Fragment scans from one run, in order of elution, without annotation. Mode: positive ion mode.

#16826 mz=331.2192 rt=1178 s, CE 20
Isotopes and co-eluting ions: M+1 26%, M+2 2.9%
• 42.033 — 59
• 124.075 — 78
• 136.829 — 17
• 189.046 — 17
• 202.821 — 17
• 240.261 — 59
• 242.910 — 17
• 255.190 — 56
• 286.141 — 85
• 297.770 — 17
• 320.163 — 17
• 331.220 — 100

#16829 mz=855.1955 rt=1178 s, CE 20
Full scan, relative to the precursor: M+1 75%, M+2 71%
• 146.981 — 8
• 281.050 — 9
• 355.063 — 11
• 371.098 — 9
• 614.336 — 10
• 677.483 — 9
• 684.537 — 6
• 717.447 — 17
• 768.498 — 14
• 782.547 — 14
• 823.526 — 11
• 853.545 — 11
• 853.672 — 6
• 855.193 — 100

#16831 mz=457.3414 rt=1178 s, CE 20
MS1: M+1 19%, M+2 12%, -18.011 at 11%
• 46.064 — 20
• 114.917 — 2
• 116.050 — 10
• 119.085 — 9
• 139.073 — 2
• 153.844 — 2
• 209.149 — 10
• 232.225 — 2
• 246.261 — 2
• 246.888 — 2
• 285.879 — 2
• 415.148 — 8
• 442.321 — 5
• 457.344 — 100

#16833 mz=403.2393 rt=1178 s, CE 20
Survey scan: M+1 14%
• 46.066 — 14
• 47.060 — 15
• 71.042 — 3
• 87.029 — 3
• 151.050 — 3
• 175.157 — 3
• 177.926 — 3
• 216.833 — 6
• 231.206 — 3
• 254.297 — 3
• 284.252 — 14
• 341.196 — 3
• 373.171 — 8
• 403.239 — 100

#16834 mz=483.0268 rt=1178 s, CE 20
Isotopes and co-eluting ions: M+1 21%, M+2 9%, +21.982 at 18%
• 40.961 — 74
• 125.934 — 40
• 170.997 — 23
• 193.023 — 66
• 262.949 — 28
• 327.207 — 30
• 329.167 — 24
• 375.224 — 19
• 376.994 — 33
• 403.069 — 73
• 421.077 — 45
• 478.178 — 21
• 481.307 — 50
• 483.020 — 100

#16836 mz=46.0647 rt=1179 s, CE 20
• 41.493 — 100

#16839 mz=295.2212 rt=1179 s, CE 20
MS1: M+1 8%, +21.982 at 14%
• 55.943 — 14
• 74.882 — 14
• 80.057 — 100
• 120.986 — 82
• 121.838 — 14
• 155.047 — 64
• 155.059 — 56
• 183.039 — 62
• 202.915 — 14
• 228.257 — 14
• 250.895 — 14
• 293.177 — 62

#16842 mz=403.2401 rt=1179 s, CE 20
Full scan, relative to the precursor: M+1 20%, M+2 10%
• 104.975 — 2
• 132.098 — 4
• 157.011 — 3
• 192.862 — 2
• 192.965 — 14
• 193.993 — 9
• 201.855 — 2
• 246.996 — 2
• 247.941 — 2
• 271.191 — 2
• 275.158 — 6
• 283.255 — 2
• 373.414 — 15
• 403.238 — 100

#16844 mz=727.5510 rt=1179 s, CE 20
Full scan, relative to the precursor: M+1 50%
• 46.064 — 100
• 47.070 — 17
• 184.070 — 17
• 339.188 — 19
• 341.201 — 45
• 342.207 — 16
• 359.215 — 16
• 369.350 — 33
• 370.365 — 25
• 605.538 — 17
• 725.510 — 16
• 725.532 — 14
• 725.614 — 32
• 727.552 — 86

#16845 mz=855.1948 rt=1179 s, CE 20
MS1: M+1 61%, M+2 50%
• 42.046 — 2
• 114.900 — 2
• 146.126 — 2
• 239.145 — 7
• 259.071 — 2
• 355.063 — 10
• 372.091 — 5
• 431.080 — 5
• 447.112 — 9
• 636.735 — 4
• 721.566 — 6
• 844.523 — 5
• 853.646 — 6
• 855.192 — 100

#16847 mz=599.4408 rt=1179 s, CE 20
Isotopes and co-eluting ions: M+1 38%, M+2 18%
• 44.929 — 2
• 45.033 — 27
• 142.115 — 2
• 195.114 — 9
• 212.922 — 2
• 213.248 — 2
• 229.146 — 6
• 308.306 — 2
• 325.676 — 2
• 395.142 — 7
• 397.126 — 2
• 464.390 — 4
• 489.201 — 3
• 599.441 — 100

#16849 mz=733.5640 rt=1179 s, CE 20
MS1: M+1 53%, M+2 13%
• 45.038 — 12
• 83.084 — 11
• 195.096 — 14
• 333.201 — 14
• 349.229 — 7
• 361.191 — 12
• 365.226 — 100
• 366.228 — 25
• 367.231 — 13
• 450.458 — 9
• 463.347 — 6
• 691.440 — 8
• 731.570 — 14
• 733.562 — 95

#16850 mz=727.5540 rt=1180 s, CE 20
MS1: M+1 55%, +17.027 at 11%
• 46.065 — 100
• 47.068 — 18
• 148.118 — 15
• 148.923 — 10
• 189.159 — 12
• 204.074 — 11
• 355.182 — 24
• 357.198 — 16
• 359.215 — 39
• 369.349 — 20
• 370.350 — 12
• 513.001 — 10
• 601.445 — 11
• 727.556 — 99

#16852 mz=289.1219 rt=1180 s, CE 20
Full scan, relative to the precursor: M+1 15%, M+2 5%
• 40.936 — 11
• 43.992 — 11
• 79.050 — 75
• 88.074 — 65
• 132.956 — 35
• 168.804 — 11
• 185.943 — 11
• 243.094 — 49
• 277.043 — 66
• 289.123 — 100

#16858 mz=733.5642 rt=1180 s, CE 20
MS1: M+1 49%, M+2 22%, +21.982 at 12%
• 129.985 — 12
• 243.156 — 15
• 305.170 — 11
• 363.207 — 11
• 365.226 — 48
• 366.225 — 23
• 367.239 — 11
• 368.245 — 11
• 453.347 — 12
• 533.378 — 10
• 600.450 — 12
• 731.492 — 11
• 731.575 — 14
• 733.563 — 100

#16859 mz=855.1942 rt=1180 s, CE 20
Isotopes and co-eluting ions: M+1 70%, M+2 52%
• 173.078 — 9
• 297.276 — 11
• 334.201 — 10
• 343.004 — 11
• 373.095 — 10
• 577.448 — 7
• 625.439 — 8
• 651.582 — 8
• 673.513 — 8
• 673.912 — 9
• 805.859 — 8
• 809.571 — 9
• 853.681 — 6
• 855.193 — 100

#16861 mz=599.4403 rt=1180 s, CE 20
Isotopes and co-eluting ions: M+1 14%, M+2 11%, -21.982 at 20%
• 57.066 — 7
• 69.067 — 12
• 97.098 — 8
• 122.112 — 2
• 136.005 — 14
• 152.945 — 2
• 209.979 — 2
• 316.258 — 13
• 415.253 — 10
• 464.387 — 16
• 523.373 — 12
• 597.395 — 11
• 597.442 — 8
• 599.439 — 100

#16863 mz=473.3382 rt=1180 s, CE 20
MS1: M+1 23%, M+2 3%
• 57.071 — 22
• 64.041 — 4
• 116.051 — 21
• 129.942 — 4
• 133.100 — 16
• 154.985 — 4
• 164.918 — 22
• 172.916 — 7
• 219.281 — 4
• 227.052 — 4
• 293.172 — 17
• 415.139 — 14
• 424.395 — 10
• 473.337 — 100

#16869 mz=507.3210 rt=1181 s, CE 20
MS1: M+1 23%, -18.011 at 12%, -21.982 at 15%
• 45.959 — 3
• 46.065 — 15
• 102.122 — 3
• 137.059 — 16
• 181.178 — 3
• 191.113 — 6
• 235.817 — 3
• 252.733 — 3
• 258.262 — 3
• 308.256 — 16
• 326.062 — 3
• 421.212 — 10
• 464.381 — 8
• 507.324 — 100

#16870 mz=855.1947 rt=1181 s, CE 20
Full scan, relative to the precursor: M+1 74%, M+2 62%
• 207.031 — 9
• 281.047 — 15
• 355.084 — 9
• 357.072 — 8
• 358.230 — 7
• 371.097 — 10
• 392.102 — 9
• 513.225 — 6
• 600.432 — 7
• 604.829 — 6
• 728.510 — 6
• 743.546 — 8
• 853.650 — 16
• 855.196 — 100

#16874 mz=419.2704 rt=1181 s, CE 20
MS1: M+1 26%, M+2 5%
• 45.043 — 3
• 58.072 — 4
• 64.011 — 1
• 68.015 — 1
• 112.047 — 4
• 142.057 — 3
• 227.209 — 1
• 257.838 — 1
• 270.017 — 2
• 270.122 — 2
• 292.895 — 1
• 316.149 — 1
• 339.115 — 1
• 419.270 — 100

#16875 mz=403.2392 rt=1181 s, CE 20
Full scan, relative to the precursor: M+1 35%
• 55.980 — 4
• 56.904 — 4
• 63.046 — 4
• 82.016 — 4
• 107.083 — 13
• 181.855 — 4
• 183.197 — 4
• 191.792 — 4
• 215.130 — 4
• 218.081 — 4
• 247.199 — 9
• 277.101 — 25
• 284.262 — 12
• 403.242 — 100

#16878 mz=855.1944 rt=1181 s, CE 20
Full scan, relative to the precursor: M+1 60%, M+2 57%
• 207.030 — 7
• 342.012 — 6
• 356.062 — 9
• 357.061 — 15
• 358.058 — 9
• 373.092 — 8
• 374.091 — 8
• 447.251 — 4
• 727.397 — 4
• 747.601 — 5
• 767.492 — 8
• 835.589 — 7
• 853.619 — 8
• 855.196 — 100

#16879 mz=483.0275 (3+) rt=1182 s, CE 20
• 40.962 — 18
• 45.033 — 47
• 46.065 — 28
• 58.064 — 14
• 60.043 — 14
• 142.937 — 16
• 169.989 — 18
• 250.952 — 13
• 340.178 — 16
• 345.001 — 27
• 403.074 — 20
• 416.282 — 13
• 481.382 — 27
• 483.025 — 100

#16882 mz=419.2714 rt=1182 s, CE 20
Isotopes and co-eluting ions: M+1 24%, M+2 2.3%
• 45.033 — 2
• 52.999 — 2
• 77.967 — 1
• 83.983 — 1
• 103.908 — 1
• 121.138 — 1
• 135.088 — 1
• 139.071 — 3
• 191.140 — 2
• 196.252 — 1
• 255.014 — 2
• 257.777 — 1
• 263.119 — 2
• 419.271 — 100

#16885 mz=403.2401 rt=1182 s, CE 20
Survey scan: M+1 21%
• 75.078 — 3
• 110.102 — 10
• 132.099 — 15
• 148.833 — 3
• 187.111 — 3
• 193.061 — 3
• 235.111 — 13
• 283.259 — 7
• 320.906 — 3
• 340.350 — 7
• 341.356 — 9
• 354.830 — 3
• 360.319 — 13
• 403.239 — 100

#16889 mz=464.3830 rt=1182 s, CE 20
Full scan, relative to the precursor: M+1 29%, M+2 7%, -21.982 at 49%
• 71.085 — 1
• 199.091 — 1
• 259.813 — 1
• 312.296 — 1
• 321.287 — 1
• 377.185 — 1
• 381.068 — 1
• 462.118 — 1
• 464.382 — 100

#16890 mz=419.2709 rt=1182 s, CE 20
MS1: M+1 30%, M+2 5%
• 46.064 — 2
• 52.998 — 6
• 62.986 — 1
• 110.031 — 2
• 149.021 — 3
• 161.102 — 1
• 175.223 — 1
• 190.027 — 1
• 199.797 — 1
• 217.085 — 1
• 297.272 — 3
• 313.995 — 2
• 321.145 — 2
• 419.271 — 100

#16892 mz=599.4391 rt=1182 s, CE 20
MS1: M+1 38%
• 153.159 — 2
• 175.144 — 8
• 185.090 — 6
• 189.079 — 10
• 195.234 — 2
• 221.876 — 2
• 248.263 — 2
• 261.180 — 2
• 274.165 — 2
• 278.195 — 2
• 447.273 — 7
• 465.387 — 4
• 512.279 — 6
• 599.442 — 100

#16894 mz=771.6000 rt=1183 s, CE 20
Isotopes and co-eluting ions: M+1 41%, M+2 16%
• 184.069 — 42
• 195.098 — 22
• 295.226 — 31
• 341.206 — 21
• 489.344 — 32
• 515.367 — 17
• 577.515 — 21
• 578.509 — 17
• 701.536 — 32
• 702.538 — 32
• 703.553 — 33
• 704.551 — 24
• 769.586 — 30
• 771.603 — 100

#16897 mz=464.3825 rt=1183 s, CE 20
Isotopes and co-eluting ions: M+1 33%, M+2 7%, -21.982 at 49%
• 377.187 — 1
• 464.382 — 100

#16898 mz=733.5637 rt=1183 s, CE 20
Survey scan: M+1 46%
• 184.073 — 10
• 185.074 — 7
• 336.212 — 6
• 363.225 — 8
• 365.224 — 100
• 365.250 — 8
• 366.227 — 36
• 367.199 — 9
• 367.232 — 13
• 393.217 — 8
• 643.638 — 8
• 663.479 — 8
• 675.529 — 7
• 733.562 — 97

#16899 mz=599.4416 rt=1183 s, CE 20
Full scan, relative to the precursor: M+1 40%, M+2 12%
• 44.017 — 2
• 60.044 — 8
• 98.867 — 2
• 132.857 — 2
• 133.084 — 12
• 199.846 — 2
• 216.760 — 2
• 227.799 — 2
• 246.818 — 2
• 328.132 — 2
• 337.323 — 2
• 415.250 — 6
• 582.571 — 4
• 599.442 — 100

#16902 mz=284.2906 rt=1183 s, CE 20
• 41.038 — 25
• 43.054 — 19
• 46.066 — 31
• 55.053 — 33
• 112.366 — 5
• 119.133 — 5
• 129.402 — 5
• 131.749 — 5
• 145.796 — 5
• 146.598 — 5
• 163.919 — 5
• 175.192 — 5
• 176.708 — 5
• 284.289 — 100

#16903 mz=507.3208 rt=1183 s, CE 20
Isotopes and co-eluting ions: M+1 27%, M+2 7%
• 40.960 — 23
• 46.064 — 18
• 61.059 — 21
• 98.031 — 24
• 105.969 — 4
• 111.039 — 12
• 144.161 — 4
• 151.096 — 29
• 156.039 — 4
• 158.951 — 4
• 291.190 — 10
• 447.336 — 25
• 479.789 — 24
• 507.322 — 100

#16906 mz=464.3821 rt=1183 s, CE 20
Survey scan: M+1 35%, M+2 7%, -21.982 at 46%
• 171.136 — 1
• 270.239 — 1
• 297.288 — 1
• 363.339 — 2
• 376.243 — 1
• 377.187 — 1
• 377.225 — 1
• 414.034 — 1
• 419.341 — 1
• 464.383 — 100

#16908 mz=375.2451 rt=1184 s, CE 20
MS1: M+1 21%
• 45.032 — 3
• 69.884 — 1
• 282.042 — 2
• 284.333 — 1
• 289.135 — 3
• 304.257 — 1
• 320.720 — 1
• 345.889 — 1
• 375.246 — 100

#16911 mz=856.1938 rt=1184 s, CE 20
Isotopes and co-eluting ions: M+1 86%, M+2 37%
• 184.067 — 3
• 437.230 — 8
• 550.369 — 3
• 611.617 — 7
• 743.615 — 9
• 807.560 — 7
• 809.596 — 7
• 810.581 — 8
• 821.218 — 5
• 840.605 — 12
• 845.501 — 9
• 854.119 — 6
• 854.591 — 9
• 856.194 — 100

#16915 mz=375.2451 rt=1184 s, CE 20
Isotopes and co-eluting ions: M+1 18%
• 179.809 — 1
• 194.920 — 1
• 249.110 — 3
• 251.124 — 2
• 260.251 — 1
• 281.790 — 1
• 308.770 — 1
• 375.245 — 100

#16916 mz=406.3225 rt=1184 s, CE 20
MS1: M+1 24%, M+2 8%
• 72.930 — 7
• 182.810 — 7
• 193.079 — 7
• 227.195 — 44
• 262.248 — 33
• 263.117 — 8
• 263.849 — 7
• 360.320 — 100
• 364.886 — 7
• 366.326 — 7
• 390.218 — 29
• 406.326 — 83

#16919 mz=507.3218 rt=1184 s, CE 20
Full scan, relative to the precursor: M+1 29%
• 48.921 — 3
• 110.030 — 3
• 132.100 — 13
• 174.853 — 3
• 216.071 — 3
• 281.812 — 3
• 292.999 — 13
• 324.248 — 3
• 326.857 — 3
• 420.491 — 6
• 454.848 — 3
• 489.553 — 3
• 507.324 — 100

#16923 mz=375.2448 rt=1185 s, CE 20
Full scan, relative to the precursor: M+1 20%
• 54.934 — 1
• 57.068 — 1
• 83.891 — 1
• 91.908 — 1
• 117.107 — 1
• 138.921 — 1
• 195.030 — 1
• 235.082 — 1
• 243.845 — 1
• 316.204 — 2
• 357.262 — 1
• 373.247 — 1
• 375.244 — 100

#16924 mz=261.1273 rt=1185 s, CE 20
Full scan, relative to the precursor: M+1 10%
• 57.070 — 18
• 74.008 — 2
• 134.998 — 12
• 222.003 — 2
• 261.127 — 100

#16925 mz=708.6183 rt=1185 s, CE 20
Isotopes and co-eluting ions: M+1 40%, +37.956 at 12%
• 46.065 — 100
• 233.189 — 12
• 295.223 — 28
• 317.332 — 12
• 341.207 — 16
• 342.245 — 11
• 343.221 — 16
• 369.348 — 56
• 495.256 — 23
• 495.286 — 23
• 643.523 — 15
• 663.435 — 19
• 706.557 — 15
• 708.620 — 22

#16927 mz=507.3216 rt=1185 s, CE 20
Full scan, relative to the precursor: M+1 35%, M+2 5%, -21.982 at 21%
• 170.902 — 5
• 171.058 — 19
• 211.165 — 17
• 271.240 — 9
• 274.800 — 5
• 308.135 — 5
• 336.215 — 18
• 380.196 — 5
• 381.187 — 18
• 398.737 — 5
• 421.223 — 14
• 447.341 — 24
• 505.302 — 12
• 507.323 — 100

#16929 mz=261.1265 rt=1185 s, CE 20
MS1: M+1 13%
• 42.033 — 15
• 46.075 — 12
• 47.002 — 2
• 67.093 — 2
• 83.077 — 2
• 89.956 — 2
• 91.860 — 2
• 109.957 — 2
• 125.016 — 12
• 162.123 — 2
• 166.075 — 2
• 199.033 — 11
• 249.790 — 2
• 261.128 — 100

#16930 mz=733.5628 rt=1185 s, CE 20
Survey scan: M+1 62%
• 46.064 — 8
• 133.082 — 8
• 147.116 — 7
• 325.229 — 7
• 337.224 — 9
• 363.207 — 6
• 363.232 — 6
• 365.224 — 69
• 366.230 — 22
• 367.329 — 8
• 483.361 — 6
• 615.318 — 7
• 731.592 — 6
• 733.564 — 100

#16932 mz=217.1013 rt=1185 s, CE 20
• 54.972 — 16
• 62.929 — 100
• 100.905 — 16
• 106.125 — 16
• 138.836 — 16
• 203.140 — 59

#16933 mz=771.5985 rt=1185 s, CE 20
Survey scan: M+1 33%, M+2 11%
• 121.098 — 17
• 184.068 — 21
• 417.043 — 24
• 464.381 — 16
• 515.479 — 19
• 564.525 — 17
• 582.311 — 15
• 636.338 — 14
• 703.554 — 15
• 704.558 — 23
• 769.459 — 23
• 769.556 — 24
• 769.652 — 16
• 771.605 — 100

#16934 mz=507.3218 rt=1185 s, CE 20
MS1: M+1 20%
• 46.064 — 39
• 62.044 — 3
• 70.102 — 3
• 113.056 — 13
• 117.908 — 3
• 148.924 — 20
• 153.947 — 3
• 155.065 — 14
• 158.919 — 3
• 167.028 — 10
• 336.222 — 6
• 408.279 — 7
• 422.203 — 15
• 507.322 — 100

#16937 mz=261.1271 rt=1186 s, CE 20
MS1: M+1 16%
• 60.081 — 15
• 75.952 — 2
• 184.015 — 2
• 215.130 — 2
• 261.128 — 100

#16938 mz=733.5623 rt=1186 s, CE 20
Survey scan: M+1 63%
• 68.058 — 9
• 137.130 — 15
• 184.071 — 14
• 317.200 — 9
• 365.224 — 87
• 365.340 — 9
• 366.227 — 38
• 369.343 — 23
• 457.365 — 7
• 588.421 — 9
• 593.317 — 9
• 731.470 — 10
• 731.585 — 9
• 733.564 — 100

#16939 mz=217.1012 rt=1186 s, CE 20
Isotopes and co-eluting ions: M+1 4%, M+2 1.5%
• 56.048 — 65
• 68.036 — 100
• 77.038 — 13
• 179.018 — 13
• 217.105 — 69

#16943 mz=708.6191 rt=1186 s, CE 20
• 46.065 — 100
• 47.068 — 15
• 151.145 — 14
• 165.161 — 11
• 261.254 — 10
• 277.101 — 15
• 277.214 — 12
• 295.222 — 19
• 369.348 — 63
• 663.441 — 15
• 691.465 — 11
• 706.511 — 15
• 706.975 — 17
• 708.616 — 45

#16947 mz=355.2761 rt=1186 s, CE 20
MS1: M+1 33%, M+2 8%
• 46.064 — 100
• 63.039 — 5
• 87.117 — 5
• 119.071 — 24
• 141.903 — 5
• 161.869 — 5
• 184.190 — 5
• 203.130 — 5
• 279.936 — 5
• 309.273 — 5
• 314.999 — 34
• 355.279 — 63

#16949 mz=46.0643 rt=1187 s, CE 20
• 43.493 — 100

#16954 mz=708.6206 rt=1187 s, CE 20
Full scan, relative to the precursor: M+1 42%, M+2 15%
• 46.064 — 100
• 121.100 — 6
• 201.085 — 5
• 203.175 — 5
• 295.223 — 9
• 303.186 — 5
• 367.238 — 5
• 369.347 — 24
• 378.247 — 4
• 643.523 — 13
• 663.443 — 14
• 664.476 — 5
• 706.565 — 5
• 708.621 — 7

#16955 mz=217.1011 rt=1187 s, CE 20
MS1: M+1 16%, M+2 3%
• 46.075 — 20
• 62.928 — 55
• 77.934 — 20
• 90.001 — 20
• 106.086 — 100
• 141.140 — 20
• 153.176 — 20
• 166.006 — 20
• 169.001 — 20
• 192.045 — 20
• 200.126 — 93
• 213.101 — 20

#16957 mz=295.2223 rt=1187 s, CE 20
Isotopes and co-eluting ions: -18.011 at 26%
• 43.017 — 12
• 155.047 — 62
• 170.941 — 12
• 183.041 — 100
• 268.126 — 47
• 283.900 — 12
• 285.151 — 12
• 285.688 — 12

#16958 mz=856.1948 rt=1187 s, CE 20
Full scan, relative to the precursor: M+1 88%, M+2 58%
• 301.209 — 8
• 302.212 — 9
• 464.380 — 10
• 465.387 — 6
• 466.388 — 7
• 577.516 — 8
• 585.513 — 11
• 596.325 — 5
• 613.468 — 8
• 703.522 — 9
• 719.554 — 9
• 854.239 — 15
• 854.645 — 9
• 856.193 — 100

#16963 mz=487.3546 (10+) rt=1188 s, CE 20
• 46.064 — 45
• 57.070 — 12
• 71.085 — 14
• 126.127 — 16
• 158.134 — 18
• 271.149 — 11
• 306.154 — 12
• 408.364 — 11
• 419.308 — 17
• 424.387 — 71
• 442.402 — 27
• 443.401 — 18
• 487.352 — 100
• 489.349 — 17

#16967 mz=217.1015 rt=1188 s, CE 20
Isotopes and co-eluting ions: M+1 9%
• 46.933 — 25
• 53.939 — 25
• 89.906 — 25
• 134.001 — 25
• 148.971 — 25
• 153.159 — 25
• 217.101 — 100

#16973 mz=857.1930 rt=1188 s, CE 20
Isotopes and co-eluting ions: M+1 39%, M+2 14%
• 377.206 — 6
• 603.524 — 4
• 720.524 — 7
• 839.648 — 8
• 855.196 — 100
• 855.313 — 7
• 855.658 — 5
• 857.192 — 89

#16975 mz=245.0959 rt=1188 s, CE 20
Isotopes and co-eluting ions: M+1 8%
• 47.022 — 23
• 117.012 — 23
• 154.109 — 23
• 172.946 — 23
• 176.136 — 23
• 194.799 — 23
• 228.228 — 100

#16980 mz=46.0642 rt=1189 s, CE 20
• 43.794 — 100

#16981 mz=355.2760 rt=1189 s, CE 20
• 60.080 — 12
• 65.947 — 3
• 132.099 — 12
• 162.048 — 21
• 170.192 — 3
• 228.290 — 3
• 278.051 — 3
• 290.918 — 3
• 300.357 — 3
• 308.292 — 9
• 355.278 — 100

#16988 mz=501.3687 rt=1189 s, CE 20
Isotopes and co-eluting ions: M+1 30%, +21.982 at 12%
• 45.031 — 7
• 59.059 — 15
• 59.075 — 16
• 60.065 — 20
• 74.901 — 4
• 116.023 — 4
• 119.147 — 4
• 170.951 — 4
• 178.106 — 4
• 187.205 — 4
• 246.222 — 16
• 267.996 — 4
• 421.381 — 16
• 501.370 — 100

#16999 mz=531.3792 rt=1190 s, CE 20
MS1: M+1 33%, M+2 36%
• 43.994 — 2
• 46.063 — 21
• 60.053 — 2
• 137.116 — 9
• 216.918 — 8
• 259.982 — 5
• 283.260 — 7
• 327.096 — 9
• 415.029 — 6
• 422.461 — 11
• 451.669 — 4
• 468.403 — 2
• 486.305 — 3
• 531.379 — 100

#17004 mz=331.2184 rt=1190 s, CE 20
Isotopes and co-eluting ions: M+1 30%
• 91.051 — 51
• 98.004 — 11
• 100.014 — 11
• 103.964 — 11
• 156.051 — 11
• 240.259 — 69
• 245.041 — 11
• 261.973 — 11
• 285.961 — 11
• 310.202 — 11
• 331.221 — 100

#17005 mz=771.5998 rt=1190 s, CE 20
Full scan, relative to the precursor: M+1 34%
• 151.145 — 27
• 333.196 — 19
• 335.214 — 59
• 370.341 — 20
• 489.344 — 15
• 515.370 — 22
• 686.541 — 19
• 701.535 — 15
• 703.552 — 49
• 745.481 — 24
• 769.521 — 29
• 769.599 — 22
• 769.885 — 31
• 771.603 — 100

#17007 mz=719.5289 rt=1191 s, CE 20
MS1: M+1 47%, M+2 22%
• 59.058 — 30
• 71.049 — 28
• 281.165 — 24
• 317.204 — 29
• 349.230 — 65
• 350.200 — 24
• 351.211 — 21
• 353.224 — 39
• 403.291 — 18
• 413.257 — 20
• 524.586 — 25
• 717.516 — 67
• 717.571 — 62
• 719.526 — 100

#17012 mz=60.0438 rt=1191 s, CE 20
• 41.873 — 100
• 45.633 — 100
• 52.056 — 100

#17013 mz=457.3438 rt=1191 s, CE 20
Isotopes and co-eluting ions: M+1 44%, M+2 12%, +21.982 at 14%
• 43.054 — 15
• 53.893 — 3
• 64.051 — 3
• 69.014 — 3
• 113.931 — 3
• 119.003 — 3
• 234.090 — 13
• 236.107 — 3
• 295.893 — 3
• 315.174 — 9
• 415.151 — 11
• 417.149 — 7
• 441.308 — 14
• 457.344 — 100

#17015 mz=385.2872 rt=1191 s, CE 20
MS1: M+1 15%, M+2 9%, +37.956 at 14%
• 51.060 — 3
• 62.959 — 3
• 153.860 — 3
• 212.043 — 3
• 223.753 — 3
• 240.240 — 3
• 302.193 — 3
• 308.041 — 3
• 327.066 — 15
• 329.408 — 3
• 335.328 — 3
• 348.405 — 3
• 385.285 — 100

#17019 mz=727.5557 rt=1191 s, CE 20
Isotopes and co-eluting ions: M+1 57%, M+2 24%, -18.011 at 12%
• 46.065 — 85
• 57.066 — 14
• 148.923 — 9
• 217.193 — 14
• 317.208 — 9
• 339.190 — 8
• 341.203 — 17
• 342.205 — 14
• 359.214 — 15
• 360.218 — 16
• 361.219 — 11
• 686.432 — 10
• 725.540 — 16
• 727.552 — 100

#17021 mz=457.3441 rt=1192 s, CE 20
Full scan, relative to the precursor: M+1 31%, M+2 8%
• 45.033 — 23
• 52.946 — 3
• 65.942 — 3
• 133.084 — 19
• 142.937 — 14
• 175.157 — 3
• 261.854 — 3
• 271.153 — 9
• 291.229 — 20
• 311.188 — 3
• 330.888 — 3
• 345.209 — 14
• 394.879 — 7
• 457.346 — 100

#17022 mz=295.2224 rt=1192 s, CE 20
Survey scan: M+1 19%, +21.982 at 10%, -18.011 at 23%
• 49.059 — 11
• 105.070 — 73
• 112.073 — 58
• 117.850 — 11
• 119.083 — 11
• 155.047 — 100
• 156.098 — 11
• 181.150 — 58
• 183.042 — 44
• 216.955 — 12
• 237.014 — 54
• 250.924 — 11
• 288.057 — 11

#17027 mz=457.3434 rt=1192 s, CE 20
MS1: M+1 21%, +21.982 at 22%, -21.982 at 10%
• 69.068 — 20
• 113.918 — 4
• 167.089 — 4
• 169.001 — 4
• 180.907 — 4
• 211.969 — 4
• 228.903 — 9
• 288.046 — 4
• 298.177 — 24
• 366.367 — 14
• 367.380 — 10
• 399.277 — 25
• 415.269 — 6
• 457.343 — 100

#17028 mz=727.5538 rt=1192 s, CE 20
• 46.064 — 100
• 46.075 — 17
• 47.068 — 11
• 133.097 — 13
• 191.065 — 15
• 317.203 — 13
• 341.206 — 13
• 349.226 — 10
• 357.203 — 12
• 359.217 — 23
• 369.351 — 15
• 685.431 — 17
• 725.535 — 16
• 727.555 — 92

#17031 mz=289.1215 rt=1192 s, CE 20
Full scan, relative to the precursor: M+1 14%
• 103.892 — 16
• 129.068 — 37
• 136.976 — 42
• 155.075 — 16
• 163.887 — 16
• 178.106 — 16
• 202.111 — 67
• 226.111 — 16
• 254.939 — 16
• 260.097 — 65
• 272.959 — 16
• 289.123 — 100

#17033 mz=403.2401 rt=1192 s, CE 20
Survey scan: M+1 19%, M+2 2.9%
• 45.032 — 9
• 228.906 — 8
• 263.788 — 2
• 264.115 — 2
• 270.213 — 2
• 271.006 — 3
• 271.999 — 2
• 283.259 — 6
• 284.159 — 2
• 329.357 — 2
• 338.976 — 2
• 403.241 — 100

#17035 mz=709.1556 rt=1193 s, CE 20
• 46.065 — 62
• 47.068 — 8
• 243.210 — 9
• 295.226 — 11
• 296.225 — 8
• 337.193 — 8
• 369.345 — 38
• 495.264 — 10
• 552.329 — 10
• 665.458 — 8
• 707.158 — 100
• 707.227 — 10
• 707.483 — 15
• 709.154 — 48

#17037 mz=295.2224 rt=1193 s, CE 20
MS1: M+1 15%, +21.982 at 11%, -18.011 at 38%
• 55.052 — 100
• 128.059 — 66
• 156.975 — 9
• 206.825 — 9
• 238.038 — 9
• 248.793 — 9
• 277.236 — 33

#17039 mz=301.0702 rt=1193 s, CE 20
• 46.064 — 96
• 47.357 — 17
• 55.054 — 100
• 55.083 — 17
• 56.984 — 17
• 78.583 — 17
• 84.182 — 17
• 86.447 — 17
• 95.523 — 17
• 114.900 — 17
• 137.517 — 17
• 139.070 — 17
• 184.045 — 17
• 194.382 — 17

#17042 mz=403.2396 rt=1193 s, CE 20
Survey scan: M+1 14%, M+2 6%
• 118.910 — 2
• 124.135 — 2
• 275.332 — 2
• 283.254 — 8
• 306.724 — 2
• 306.966 — 2
• 309.339 — 2
• 342.981 — 2
• 364.817 — 2
• 397.026 — 2
• 403.240 — 100

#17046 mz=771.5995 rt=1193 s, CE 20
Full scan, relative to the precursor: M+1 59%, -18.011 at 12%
• 195.093 — 25
• 223.090 — 36
• 265.247 — 36
• 336.221 — 26
• 385.174 — 27
• 405.157 — 42
• 494.387 — 31
• 515.363 — 28
• 577.505 — 27
• 577.560 — 34
• 701.536 — 68
• 703.556 — 80
• 704.560 — 60
• 771.591 — 100

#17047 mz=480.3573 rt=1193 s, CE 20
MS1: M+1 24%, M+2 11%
• 81.067 — 17
• 164.916 — 100
• 169.991 — 19
• 171.001 — 21
• 182.927 — 18
• 203.070 — 15
• 263.160 — 17
• 265.038 — 19
• 307.183 — 24
• 314.987 — 17
• 344.995 — 38
• 403.076 — 19
• 404.071 — 15
• 413.265 — 21

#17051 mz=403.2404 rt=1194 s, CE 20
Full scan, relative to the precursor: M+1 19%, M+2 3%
• 145.099 — 16
• 152.844 — 4
• 163.810 — 4
• 176.123 — 4
• 189.046 — 4
• 234.814 — 4
• 240.221 — 4
• 318.994 — 4
• 329.871 — 4
• 363.909 — 7
• 374.189 — 12
• 386.369 — 4
• 403.241 — 100

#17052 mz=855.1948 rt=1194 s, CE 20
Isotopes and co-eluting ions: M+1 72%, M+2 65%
• 190.042 — 9
• 210.029 — 8
• 225.065 — 7
• 291.192 — 8
• 335.213 — 11
• 356.063 — 8
• 371.091 — 9
• 447.108 — 6
• 464.384 — 30
• 465.383 — 23
• 688.244 — 6
• 769.482 — 6
• 781.212 — 6
• 855.195 — 100

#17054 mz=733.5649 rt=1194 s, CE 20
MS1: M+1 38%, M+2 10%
• 46.065 — 35
• 95.085 — 9
• 333.201 — 9
• 355.067 — 6
• 365.178 — 8
• 365.226 — 88
• 366.227 — 20
• 367.241 — 8
• 373.095 — 8
• 386.226 — 7
• 463.294 — 7
• 506.341 — 7
• 547.326 — 8
• 733.564 — 100

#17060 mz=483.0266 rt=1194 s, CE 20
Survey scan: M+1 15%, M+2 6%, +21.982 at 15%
• 62.984 — 19
• 142.939 — 21
• 164.918 — 34
• 169.993 — 27
• 170.999 — 21
• 228.200 — 25
• 235.031 — 22
• 278.208 — 20
• 344.996 — 94
• 413.874 — 40
• 416.273 — 39
• 421.077 — 35
• 466.443 — 29
• 483.024 — 100

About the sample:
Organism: Homo sapiens
Mass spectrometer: Bruker TIMS tof MS
Extract: untreated raw urine
Material: urine
Sample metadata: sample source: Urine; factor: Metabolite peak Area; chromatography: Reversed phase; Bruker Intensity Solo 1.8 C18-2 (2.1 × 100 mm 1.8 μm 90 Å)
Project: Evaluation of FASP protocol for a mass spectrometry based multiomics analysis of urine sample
